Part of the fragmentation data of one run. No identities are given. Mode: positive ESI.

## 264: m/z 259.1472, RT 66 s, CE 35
217.159:999 231.175:535 175.111:358 189.127:320 161.096:315 199.148:310 191.921:305 121.101:295 185.132:283 150.073:247

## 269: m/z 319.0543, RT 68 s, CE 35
234.077:999 144.993:303 128.954:54 112.074:52

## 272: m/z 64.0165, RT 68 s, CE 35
57.313:999 55.754:812

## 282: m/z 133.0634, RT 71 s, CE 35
133.064:999 105.070:770 65.953:701 113.903:652 59.927:633

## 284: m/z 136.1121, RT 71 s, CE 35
136.112:999 121.089:19

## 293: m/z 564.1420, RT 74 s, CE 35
133.032:999 105.037:824 61.011:615 215.178:494 397.080:162 265.056:155 283.067:86 382.306:59 151.043:50 87.027:47

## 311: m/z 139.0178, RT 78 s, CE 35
56.966:999 121.040:503 111.092:390 73.900:241 73.965:201 98.957:195 135.175:183

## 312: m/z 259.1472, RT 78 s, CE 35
217.158:999 231.174:702 189.163:699 57.071:693 133.101:547 161.096:533 241.158:476 226.909:447 166.941:413 121.101:402

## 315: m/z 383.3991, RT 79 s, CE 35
193.133:999 220.939:287 121.029:262 313.175:249 365.207:191 156.964:179 167.055:165 117.919:158 198.901:158 133.063:146

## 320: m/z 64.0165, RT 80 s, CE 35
54.993:999 53.209:960 54.497:896 59.618:825

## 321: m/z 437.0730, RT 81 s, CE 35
437.073:999 155.014:175 127.019:101 217.990:77 305.050:69 287.038:48 133.032:28 61.011:18 323.046:18 191.022:16

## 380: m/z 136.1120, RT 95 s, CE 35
136.112:999 121.089:20

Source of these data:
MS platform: Q Exactive
Study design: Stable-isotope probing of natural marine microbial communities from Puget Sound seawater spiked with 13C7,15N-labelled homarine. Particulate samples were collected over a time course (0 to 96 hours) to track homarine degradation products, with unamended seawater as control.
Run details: method: HILIC positive mode DDA; run type: standard; material: standard mix of compounds in water; sample source: Standards; chromatography: HILIC; SeQuant ZIC- pHILIC (150 x 2.1mm,5um)
Dataset: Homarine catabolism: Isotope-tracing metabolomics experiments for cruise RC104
